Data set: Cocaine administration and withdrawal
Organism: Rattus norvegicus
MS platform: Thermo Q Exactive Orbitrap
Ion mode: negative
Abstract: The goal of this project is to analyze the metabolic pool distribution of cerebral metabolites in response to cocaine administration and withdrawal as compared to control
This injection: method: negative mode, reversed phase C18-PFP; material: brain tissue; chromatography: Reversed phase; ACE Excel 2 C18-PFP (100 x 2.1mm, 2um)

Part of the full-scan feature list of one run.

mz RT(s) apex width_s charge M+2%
508.2 293 5.8e3 5 - -
287.2 293 2.8e4 2 1 -
455.3 293 2.7e4 2 1 -
383.3 293 8.4e3 3 - -
180.2 293 7.5e3 3 - -
348.3 293 6.6e3 3 - -
397.3 294 3.2e4 2 - -
491.3 294 9.2e3 2 1 -
229.1 294 2.5e4 2 - -
380.3 294 1.2e4 2 - -
520.3 294 8.7e3 2 - -
356.1 294 8.1e3 2 - -
303.1 294 7.3e3 2 - -
237.1 294 7.1e3 2 - -
478.5 294 6.0e3 2 - -
236.2 294 2.4e4 2 - -
115.0 294 1.5e4 58 - -
195.1 294 1.3e4 2 - -
307.2 294 1.1e4 2 - -
412.5 294 9.8e3 3 - -
235.2 294 8.6e3 2 - -
251.0 294 8.1e3 6 - -
762.5 294 7.1e3 2 - -
529.2 294 6.3e3 5 - -
547.4 294 5.7e3 4 - -
260.1 295 1.8e4 3 - -
187.2 295 1.2e4 2 - -
257.2 295 9.7e3 2 - -
282.2 295 7.5e3 2 - -
434.3 295 6.7e3 4 - -
302.2 295 6.5e3 3 - -
753.1 295 5.9e3 3 - -
371.2 295 5.8e3 4 - -
420.3 295 5.8e3 4 - -
311.3 295 2.8e4 5 1 -
183.2 295 1.1e4 3 - -
433.2 295 9.0e3 3 - -
483.2 295 8.8e3 3 - -
496.5 295 8.1e3 4 - -
963.2 295 6.5e3 2 - -
535.4 296 1.7e4 3 - -
390.2 296 6.5e3 3 - -
376.4 296 2.9e4 2 1 -
297.2 296 1.6e4 2 - -
950.6 296 6.6e3 3 - -
488.0 297 7.2e3 2 - -
299.2 297 6.5e3 6 - -
253.2 297 1.9e4 2 - -
250.2 297 1.9e4 2 - -
309.2 297 1.6e4 3 - -
407.1 298 2.2e4 3 1 -
339.3 298 2.0e4 2 - -
319.3 298 1.3e4 2 - -
358.2 298 7.2e3 2 - -
449.1 299 3.9e4 2 1 -
399.2 299 1.7e4 2 - -
344.2 299 9.9e3 2 - -
382.2 299 9.1e3 2 - -
207.1 299 7.6e3 5 - -
474.9 299 3.8e4 3 - -
369.1 299 1.1e4 1 - -
380.1 299 1.1e4 3 - -
583.4 299 8.2e3 4 - -
421.2 299 5.8e3 9 - -
519.2 299 2.5e4 3 1 26
248.2 299 2.1e4 3 1 -
536.4 299 2.0e4 2 - -
325.3 299 1.2e4 3 - -
602.3 299 1.2e4 2 1 -
277.1 299 9.7e3 2 - -
625.1 299 7.8e3 4 1 -
620.1 299 6.1e3 4 - -
422.2 300 3.3e4 2 - -
464.3 300 2.7e4 2 - -
195.1 300 2.1e4 2 1 -
343.3 300 1.4e4 4 - -
499.3 300 9.0e3 3 - -
389.2 300 8.3e3 6 - -
976.7 300 6.7e3 2 1 -
418.6 300 1.0e4 2 - -
524.4 300 7.2e3 2 - -
472.6 300 6.8e3 6 - -
486.3 300 6.7e3 3 - -
453.2 301 2.4e4 3 1 -
429.3 301 1.9e4 3 - -
859.5 301 1.7e4 2 1 -
922.1 301 1.5e4 2 1 -
596.3 301 1.0e4 1 - -
553.3 301 1.0e4 4 - -
965.4 301 8.4e3 3 - -
905.2 301 8.3e3 4 - -
949.4 301 7.3e3 4 - -
504.7 301 6.5e3 3 - -
323.4 301 6.2e3 2 - -
702.6 301 6.0e3 6 - -
576.1 301 5.8e3 5 - -
261.2 301 5.8e3 10 - -
239.2 301 3.7e4 2 1 -
257.2 301 3.7e4 2 - -
292.1 301 3.5e4 2 - -
943.5 301 2.9e4 2 1 16
596.9 301 1.8e4 4 1 19
513.1 301 1.7e4 3 - -
556.7 301 1.5e4 2 1 -
903.4 301 1.3e4 3 - -
355.2 301 1.3e4 3 - -
465.3 301 1.3e4 4 - -
619.2 301 1.1e4 2 - -
540.1 301 1.0e4 3 - -
807.2 301 8.5e3 2 1 -
467.1 301 8.2e3 3 - -
552.7 301 7.9e3 4 - -
455.1 301 7.5e3 2 - -
595.2 301 7.3e3 3 - -
549.2 301 7.0e3 2 1 -
571.1 301 6.3e3 4 - -
629.4 301 6.3e3 6 - -
447.3 302 3.3e4 2 1 -
215.1 302 2.6e4 2 - -
211.1 302 2.1e4 3 1 -
217.2 302 1.3e4 2 - -
505.2 302 1.2e4 3 - -
531.0 302 1.0e4 3 - -
490.4 302 9.7e3 4 - -
378.3 302 6.8e3 4 - -
227.2 302 4.1e4 2 1 -
235.2 302 2.3e4 3 1 -
195.0 302 2.1e4 2 - -
341.3 302 1.8e4 2 1 -
300.1 302 1.5e4 2 - -
298.3 302 1.4e4 3 - -
996.2 302 1.3e4 4 - -
532.3 302 1.1e4 3 - -
559.1 302 8.2e3 6 - -
614.5 302 7.6e3 4 - -
268.2 302 7.2e3 6 - -
833.4 302 7.1e3 4 - -
959.1 302 5.8e3 4 - -
298.9 303 3.2e4 2 - -
449.2 303 3.1e4 2 - -
285.1 303 3.0e4 2 - -
335.2 303 1.8e4 5 - -
946.5 303 8.5e3 3 - -
258.3 303 7.2e3 3 - -
151.0 303 6.3e3 3 - -
948.7 303 5.9e3 3 - -
673.4 303 5.9e3 6 - -
607.5 303 2.4e4 2 1 -
393.0 303 1.9e4 2 - -
498.8 303 1.6e4 2 - -
417.3 303 1.3e4 2 - -
509.3 303 1.1e4 3 - -
537.3 303 1.1e4 2 - -
640.5 303 1.0e4 3 - -
637.3 303 9.9e3 3 - -
531.5 303 9.7e3 4 - -
950.0 303 9.2e3 2 - -
868.5 303 9.0e3 3 - -
205.0 303 8.2e3 4 - -
511.3 303 7.6e3 2 - -
512.3 303 7.1e3 4 - -
463.3 303 6.8e3 2 - -
538.3 303 6.4e3 7 - -
577.2 303 6.4e3 5 - -
935.0 303 5.7e3 4 - -
386.3 303 9.4e3 5 - -
913.2 303 7.6e3 2 - -
605.5 303 6.4e3 3 - -
467.4 303 6.1e3 2 - -
585.3 303 6.0e3 4 - -
984.3 303 5.8e3 6 - -
858.6 303 5.7e3 4 - -
353.2 304 1.6e4 5 - -
230.2 304 1.1e4 2 - -
441.4 304 8.8e3 3 - -
459.5 304 7.3e3 5 - -
542.4 304 5.8e3 4 - -
291.2 304 1.7e4 7 - -
967.0 304 8.9e3 3 - -
436.6 304 8.2e3 4 - -
715.3 304 6.4e3 3 - -
976.7 304 5.9e3 5 - -
194.2 305 3.9e4 2 - -
413.2 305 1.2e4 2 - -
205.2 305 9.2e3 3 - -
149.1 305 8.9e3 2 - -
405.1 305 6.8e3 2 - -
754.4 305 6.1e3 5 - -
185.1 305 2.5e4 11 - -
361.0 305 1.7e4 2 - -
385.3 305 1.1e4 5 - -
397.3 305 1.1e4 2 - -
832.1 305 9.2e3 2 - -
362.1 305 7.5e3 3 - -
622.5 305 6.4e3 5 - -
757.1 305 5.8e3 5 - -
517.2 305 1.6e4 2 - -
273.0 305 1.3e4 3 - -
121.0 305 1.2e4 57 - -
525.3 305 6.8e3 5 - -
